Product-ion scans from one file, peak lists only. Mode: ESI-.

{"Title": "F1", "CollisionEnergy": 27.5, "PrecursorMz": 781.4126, "Mz": [71.0126, 78.9577, 78.9846, 79.9561, 80.9639, 83.0492, 94.9797, 96.9684, 134.9748, 148.9902, 152.9957, 163.1118, 164.9855, 209.1177, 210.1208, 223.0009, 225.0069, 227.1284, 241.0114, 255.2328, 763.3940, 781.4106], "I": [5, 45, 4, 7, 40, 5, 9, 11, 3, 3, 9, 3, 7, 36, 3, 3, 14, 5, 20, 28, 5, 100]}

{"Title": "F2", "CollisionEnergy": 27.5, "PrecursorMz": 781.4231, "Mz": [59.0125, 61.9871, 71.0125, 72.9919, 88.9868, 183.1385, 209.1179, 210.1212, 211.1337, 212.1359, 227.1291, 253.0928, 445.2090, 447.2221, 639.3410], "I": [5, 30, 5, 6, 15, 8, 95, 6, 100, 6, 16, 7, 5, 10, 5]}

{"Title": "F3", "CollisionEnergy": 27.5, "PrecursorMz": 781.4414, "Mz": [71.0125, 78.9847, 79.9561, 80.9639, 94.9796, 106.9798, 122.9748, 125.0237, 134.9752, 148.9906, 152.9853, 164.9855, 225.0071, 525.2036, 781.4410], "I": [8, 6, 12, 78, 20, 3, 4, 4, 4, 6, 6, 12, 19, 3, 100]}

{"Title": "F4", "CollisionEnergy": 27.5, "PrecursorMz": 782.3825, "Mz": [61.9871], "I": [100]}

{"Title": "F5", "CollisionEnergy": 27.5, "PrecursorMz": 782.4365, "Mz": [61.9871], "I": [100]}

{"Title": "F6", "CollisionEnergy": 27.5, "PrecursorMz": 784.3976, "Mz": [61.9870], "I": [100]}

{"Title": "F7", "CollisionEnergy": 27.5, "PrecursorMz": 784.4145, "Mz": [61.9870, 80.9639, 784.4236], "I": [100, 5, 6]}

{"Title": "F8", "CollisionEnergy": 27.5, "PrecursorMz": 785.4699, "Mz": [59.0126, 80.9640, 197.1178, 198.1212, 235.0823, 253.0930, 277.2173, 278.2206], "I": [19, 4, 79, 4, 6, 9, 100, 9]}

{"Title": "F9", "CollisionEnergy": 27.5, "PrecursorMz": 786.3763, "Mz": [61.9870], "I": [100]}

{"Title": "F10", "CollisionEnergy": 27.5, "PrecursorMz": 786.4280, "Mz": [61.9870], "I": [100]}

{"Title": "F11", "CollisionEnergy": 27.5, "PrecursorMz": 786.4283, "Mz": [61.9870], "I": [100]}

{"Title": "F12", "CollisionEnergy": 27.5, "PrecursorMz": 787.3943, "Mz": [61.9870, 71.0125, 79.9561, 80.9639, 94.9796, 152.9850, 164.9854, 225.0069, 787.3937], "I": [100, 5, 8, 46, 11, 4, 7, 10, 48]}

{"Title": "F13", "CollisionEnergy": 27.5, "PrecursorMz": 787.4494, "Mz": [59.0126, 61.9871, 71.0125, 89.0232, 111.0804, 191.0555, 197.1177, 209.1180, 210.1201, 211.1332, 227.1286, 235.0811, 253.0931, 291.1968, 309.2072, 341.2317], "I": [10, 14, 6, 5, 7, 5, 27, 100, 5, 8, 17, 5, 21, 12, 48, 5]}

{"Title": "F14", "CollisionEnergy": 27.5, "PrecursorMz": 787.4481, "Mz": [59.0125, 61.9871, 71.0126, 83.0489, 84.0204, 96.9589, 97.0646, 171.1019, 193.1226, 209.1177, 210.1209, 225.1492, 227.1284, 235.0819, 253.0925, 341.2331, 342.2369], "I": [5, 8, 4, 5, 4, 8, 4, 14, 5, 100, 6, 8, 12, 6, 15, 65, 6]}

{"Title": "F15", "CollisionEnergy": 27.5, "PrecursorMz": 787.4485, "Mz": [59.0125, 78.9578, 83.0490, 96.9589, 96.9685, 97.0647, 163.1120, 171.1019, 193.1228, 209.1179, 210.1214, 225.1493, 227.1286, 235.0820, 243.1598, 253.0928, 341.2332, 342.2363], "I": [5, 5, 5, 19, 6, 5, 4, 7, 7, 100, 6, 10, 12, 6, 4, 13, 65, 7]}

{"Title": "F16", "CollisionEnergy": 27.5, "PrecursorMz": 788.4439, "Mz": [61.9870], "I": [100]}

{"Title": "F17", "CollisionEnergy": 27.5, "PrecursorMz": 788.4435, "Mz": [61.9871], "I": [100]}

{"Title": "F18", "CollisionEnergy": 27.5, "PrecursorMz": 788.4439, "Mz": [61.9870], "I": [100]}

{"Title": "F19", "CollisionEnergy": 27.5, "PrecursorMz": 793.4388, "Mz": [59.0126, 71.0126, 73.0282, 85.0283, 89.0231, 101.0233, 113.0233, 116.9275, 131.0340, 161.0446, 179.0549, 221.0657, 425.3401, 451.3216, 452.3239, 469.3324, 470.3348, 511.3420, 673.4001, 793.4379], "I": [13, 19, 4, 8, 11, 10, 10, 4, 4, 6, 6, 6, 6, 22, 4, 94, 16, 6, 7, 100]}

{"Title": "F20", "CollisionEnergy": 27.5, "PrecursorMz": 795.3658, "Mz": [60.9918, 88.9868, 89.0232], "I": [17, 100, 8]}

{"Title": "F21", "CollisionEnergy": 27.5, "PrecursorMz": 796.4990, "Mz": [59.0125, 61.9871, 78.9579, 80.9641, 152.9955, 163.1121, 168.0419, 191.1074, 209.1179, 223.1338, 226.1209, 227.1291, 241.1445, 255.2330, 256.2371, 619.3627, 690.4321, 704.4510, 705.4547, 722.4630, 723.4647, 779.3924], "I": [14, 17, 49, 9, 8, 8, 8, 7, 81, 10, 8, 11, 67, 100, 7, 9, 9, 52, 12, 39, 7, 11]}

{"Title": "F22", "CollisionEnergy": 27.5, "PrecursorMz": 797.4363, "Mz": [71.0126, 78.9845, 79.9560, 80.9639, 94.9796, 106.9796, 122.9749, 125.0234, 134.9748, 148.9905, 152.9855, 164.9856, 225.0070, 797.4360], "I": [8, 7, 14, 87, 19, 4, 4, 4, 7, 8, 6, 15, 22, 100]}

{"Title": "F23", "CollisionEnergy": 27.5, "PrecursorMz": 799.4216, "Mz": [61.9870, 71.0125, 75.0075, 78.9578, 78.9846, 79.9561, 80.9639, 94.9797, 96.9685, 127.1116, 152.9953, 164.9857, 201.1127, 209.1177, 211.1343, 225.0071, 241.0115, 255.2328, 277.2168, 709.3814, 781.4064, 799.4218], "I": [16, 4, 20, 43, 4, 6, 37, 10, 10, 3, 9, 8, 32, 26, 3, 13, 22, 21, 6, 7, 18, 100]}

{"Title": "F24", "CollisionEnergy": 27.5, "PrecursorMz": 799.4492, "Mz": [122.0363, 125.0598, 136.0521, 138.0677, 139.0755, 151.0756, 152.0835, 153.0912, 201.1280, 203.1073, 204.1149, 219.1386, 263.1288, 355.2493, 373.2594, 374.2625], "I": [5, 4, 4, 7, 12, 24, 11, 5, 8, 5, 15, 23, 30, 4, 100, 9]}

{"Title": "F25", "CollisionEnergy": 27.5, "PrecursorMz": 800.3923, "Mz": [61.9870], "I": [100]}

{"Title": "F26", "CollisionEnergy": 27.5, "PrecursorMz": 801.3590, "Mz": [61.9870, 71.0126, 78.9577, 78.9846, 79.9561, 80.9639, 85.0282, 94.9796, 106.9800, 122.9750, 125.0233, 134.9748, 148.9904, 152.9852, 164.9856, 209.1177, 210.1216, 225.0070, 541.1945, 801.3583], "I": [17, 9, 6, 8, 15, 89, 4, 22, 4, 4, 5, 5, 7, 7, 15, 21, 7, 28, 5, 100]}

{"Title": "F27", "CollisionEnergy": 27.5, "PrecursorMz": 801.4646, "Mz": [61.9870, 201.1127, 209.1177, 277.2171], "I": [100, 5, 10, 12]}

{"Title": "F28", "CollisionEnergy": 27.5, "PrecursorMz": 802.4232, "Mz": [61.9870], "I": [100]}

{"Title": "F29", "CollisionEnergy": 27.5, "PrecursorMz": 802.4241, "Mz": [61.9871], "I": [100]}

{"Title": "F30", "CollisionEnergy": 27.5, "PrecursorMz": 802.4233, "Mz": [61.9870], "I": [100]}

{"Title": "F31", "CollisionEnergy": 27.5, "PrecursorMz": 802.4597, "Mz": [61.9870], "I": [100]}

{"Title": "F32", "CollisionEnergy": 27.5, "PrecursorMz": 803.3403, "Mz": [61.9870, 78.9578, 96.9590, 96.9685], "I": [4, 22, 100, 30]}

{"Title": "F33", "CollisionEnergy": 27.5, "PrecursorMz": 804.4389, "Mz": [61.9870], "I": [100]}

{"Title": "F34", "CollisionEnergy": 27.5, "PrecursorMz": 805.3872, "Mz": [59.0126, 71.0126, 83.0491, 87.0076, 89.0233, 96.9589, 101.0233, 113.0235, 125.0235, 163.1123, 169.1228, 179.0556, 197.1179, 198.1214, 209.1179, 210.1211, 227.1287, 235.0824, 379.1255, 397.1354, 415.1461], "I": [18, 17, 6, 5, 14, 7, 13, 7, 7, 4, 6, 4, 88, 5, 100, 6, 17, 5, 5, 38, 11]}

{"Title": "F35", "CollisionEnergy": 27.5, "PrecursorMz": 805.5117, "Mz": [195.1386, 223.1338, 253.0929, 275.2018, 293.2126, 294.2160], "I": [8, 6, 17, 5, 100, 10]}

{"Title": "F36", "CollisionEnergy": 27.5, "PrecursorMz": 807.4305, "Mz": [61.9871, 71.0125, 78.9578, 80.9638, 125.0238, 177.0189, 209.1176, 227.1280, 293.2124, 305.9279, 538.2071, 790.9127, 807.4234], "I": [100, 13, 22, 18, 18, 22, 94, 24, 44, 12, 11, 14, 54]}

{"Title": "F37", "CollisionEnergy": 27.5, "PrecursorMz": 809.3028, "Mz": [93.0336, 116.9273, 121.0285, 122.0362, 136.0152, 149.0236, 150.0314, 151.0391, 165.0184, 165.0549, 166.0265, 166.0582, 179.0701, 180.0419, 181.0500, 195.0656, 387.1458, 417.1544, 565.2083, 613.2278], "I": [5, 5, 5, 15, 7, 24, 98, 13, 5, 100, 6, 5, 5, 10, 7, 77, 7, 7, 12, 5]}

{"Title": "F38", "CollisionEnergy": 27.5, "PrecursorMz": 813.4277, "Mz": [60.9918, 88.9868, 89.0232], "I": [19, 100, 18]}

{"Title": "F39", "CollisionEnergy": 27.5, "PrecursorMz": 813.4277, "Mz": [60.9918, 88.9868, 89.0232], "I": [19, 100, 18]}

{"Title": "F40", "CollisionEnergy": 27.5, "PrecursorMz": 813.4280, "Mz": [59.0126, 61.9870, 71.0126, 83.0490, 163.1116, 207.1022, 209.1178, 210.1213, 225.1126, 227.1287, 245.1908, 253.0924, 289.1810, 307.1915], "I": [5, 9, 5, 5, 8, 8, 100, 6, 4, 14, 7, 12, 32, 26]}

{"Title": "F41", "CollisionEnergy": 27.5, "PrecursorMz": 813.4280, "Mz": [59.0126, 61.9870, 163.1118, 209.1178, 210.1215, 227.1285, 253.0922, 289.1808, 307.1917], "I": [8, 100, 6, 88, 5, 12, 7, 18, 19]}

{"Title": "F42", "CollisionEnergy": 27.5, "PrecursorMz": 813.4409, "Mz": [78.9578, 80.9638, 83.0490, 96.9684, 152.9950, 163.1121, 165.1274, 209.1177, 210.1212, 223.0008, 227.1290, 241.0116, 255.2327, 256.2360, 391.2228, 781.4138, 813.4405], "I": [75, 4, 8, 18, 18, 6, 3, 77, 5, 4, 5, 35, 50, 5, 3, 7, 100]}

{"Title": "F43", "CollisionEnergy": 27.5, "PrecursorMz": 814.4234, "Mz": [61.9870], "I": [100]}

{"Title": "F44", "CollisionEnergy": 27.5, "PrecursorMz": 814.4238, "Mz": [61.9870], "I": [100]}

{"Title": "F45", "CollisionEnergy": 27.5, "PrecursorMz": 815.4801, "Mz": [59.0125, 209.1178, 210.1210, 227.1284, 235.0816, 253.0925, 277.2172, 278.2202], "I": [4, 100, 6, 11, 4, 8, 81, 8]}

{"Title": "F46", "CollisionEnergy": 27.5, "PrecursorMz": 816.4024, "Mz": [61.9870], "I": [100]}

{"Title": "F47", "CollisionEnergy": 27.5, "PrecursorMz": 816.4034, "Mz": [61.9870], "I": [100]}

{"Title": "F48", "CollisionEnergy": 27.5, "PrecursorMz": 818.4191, "Mz": [61.9870], "I": [100]}

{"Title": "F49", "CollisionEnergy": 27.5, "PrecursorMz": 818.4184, "Mz": [61.9870], "I": [100]}

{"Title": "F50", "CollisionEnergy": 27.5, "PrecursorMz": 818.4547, "Mz": [61.9870], "I": [100]}

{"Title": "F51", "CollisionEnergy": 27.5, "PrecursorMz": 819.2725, "Mz": [73.0283, 163.1119, 181.1228, 182.1261, 225.1129, 226.1158, 227.0345, 255.0298, 267.1234, 284.0330, 285.0402, 387.1664, 388.1697, 431.0988], "I": [8, 7, 97, 6, 100, 6, 15, 22, 5, 19, 17, 38, 4, 20]}

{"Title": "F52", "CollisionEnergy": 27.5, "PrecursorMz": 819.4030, "Mz": [59.0126, 71.0126, 83.0490, 85.0282, 87.0076, 89.0233, 101.0233, 113.0234, 119.0341, 125.0235, 163.1121, 179.0556, 183.1385, 209.1179, 210.1213, 211.1336, 212.1369, 227.1287, 235.0825, 379.1245, 397.1353, 415.1464], "I": [18, 18, 6, 4, 4, 15, 12, 7, 5, 6, 5, 4, 7, 100, 7, 87, 6, 17, 5, 6, 40, 10]}

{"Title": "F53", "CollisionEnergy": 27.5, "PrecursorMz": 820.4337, "Mz": [61.9870], "I": [100]}

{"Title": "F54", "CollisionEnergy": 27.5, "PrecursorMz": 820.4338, "Mz": [61.9870], "I": [100]}

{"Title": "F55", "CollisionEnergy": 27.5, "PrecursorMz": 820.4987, "Mz": [59.0126, 61.9871, 78.9579, 80.9640, 83.0493, 96.9590, 96.9686, 191.1077, 209.1180, 223.1334, 227.1283, 241.1446, 279.2333, 280.2364, 291.1969, 292.2002, 309.2078, 643.3616, 728.4517, 729.4535, 746.4619, 747.4650], "I": [15, 48, 58, 37, 9, 25, 13, 9, 90, 12, 13, 66, 100, 9, 17, 9, 10, 11, 46, 10, 34, 9]}

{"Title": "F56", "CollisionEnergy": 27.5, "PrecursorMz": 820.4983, "Mz": [59.0125, 61.9870, 78.9578, 80.9639, 197.1176, 209.1177, 241.1439, 253.0926, 279.2329, 280.2365, 291.1965, 293.2122, 309.2071, 643.3615, 728.4510, 729.4555, 746.4614, 747.4668], "I": [8, 56, 21, 12, 11, 19, 11, 7, 100, 9, 5, 21, 16, 5, 21, 5, 15, 4]}

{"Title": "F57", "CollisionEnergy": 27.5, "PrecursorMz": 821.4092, "Mz": [61.9871, 78.9577, 80.9640, 209.1179, 289.1802, 307.1906, 821.4045], "I": [100, 4, 7, 18, 5, 5, 12]}

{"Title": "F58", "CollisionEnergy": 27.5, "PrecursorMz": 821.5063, "Mz": [59.0126, 61.9871, 71.0126, 78.9579, 80.9641, 89.0231, 96.9591, 101.0233, 111.0806, 195.1385, 197.1179, 211.1336, 223.1339, 253.0930, 275.2021, 279.2337, 280.2368, 291.1970, 293.2126, 294.2159, 309.2074, 310.2104], "I": [7, 94, 6, 6, 6, 4, 6, 5, 9, 9, 44, 6, 6, 27, 7, 9, 7, 14, 100, 11, 54, 6]}

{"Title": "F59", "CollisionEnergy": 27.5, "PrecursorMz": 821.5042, "Mz": [59.0125, 61.9870, 71.0125, 78.9577, 96.9588, 111.0806, 195.1383, 197.1176, 209.1180, 211.1335, 223.1335, 253.0925, 275.2023, 279.2328, 280.2362, 291.1968, 293.2122, 294.2156, 309.2071, 310.2104, 729.4540, 747.4656], "I": [13, 56, 6, 11, 7, 10, 9, 52, 6, 9, 6, 34, 7, 31, 25, 17, 100, 9, 74, 8, 11, 7]}

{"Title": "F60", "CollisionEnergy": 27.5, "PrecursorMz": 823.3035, "Mz": [73.0282, 123.0443, 125.0235, 163.1122, 167.0343, 181.1228, 182.1260, 225.1130, 226.1164, 267.1242, 273.0771, 387.1663], "I": [8, 9, 5, 7, 28, 100, 5, 90, 6, 4, 26, 40]}

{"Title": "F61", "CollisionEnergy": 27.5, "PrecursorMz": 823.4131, "Mz": [59.0126, 61.9871, 71.0125, 85.0283, 87.0076, 89.0232, 99.0076, 101.0232, 113.0235, 116.9273, 119.0340, 131.0339, 161.0449, 179.0554, 221.0659, 263.0779, 327.2331, 369.2434, 455.3163, 456.3196, 499.3065, 823.4131], "I": [36, 44, 75, 20, 18, 39, 21, 30, 32, 19, 13, 14, 22, 35, 39, 19, 16, 43, 88, 15, 100, 71]}

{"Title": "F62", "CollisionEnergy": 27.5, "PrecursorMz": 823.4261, "Mz": [59.0125, 61.9871, 71.0126, 78.9579, 80.9640, 85.0282, 89.0232, 101.0235, 113.0235, 116.9273, 179.0540, 197.1177, 209.1178, 211.1322, 221.0660, 227.1286, 253.0928, 309.2062, 369.2415, 455.3167, 499.3041, 823.4138], "I": [22, 100, 48, 12, 35, 14, 18, 18, 14, 25, 18, 16, 87, 11, 14, 19, 22, 46, 18, 32, 40, 100]}

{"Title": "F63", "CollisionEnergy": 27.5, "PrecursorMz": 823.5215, "Mz": [59.0125, 71.0126, 85.0282, 89.0232, 101.0233, 171.1019, 211.1334, 229.1441, 235.0821, 253.0927, 277.2173, 278.2206, 291.1963, 309.2072, 327.2177, 328.2208], "I": [6, 7, 5, 4, 6, 11, 10, 7, 18, 24, 100, 8, 4, 12, 68, 6]}

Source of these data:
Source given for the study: Kadsura longipedunculata
Acquired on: Q Exactive
Study: Reference metabolome of Kadsura longipedunculata, several tissues, redundant spectra removed
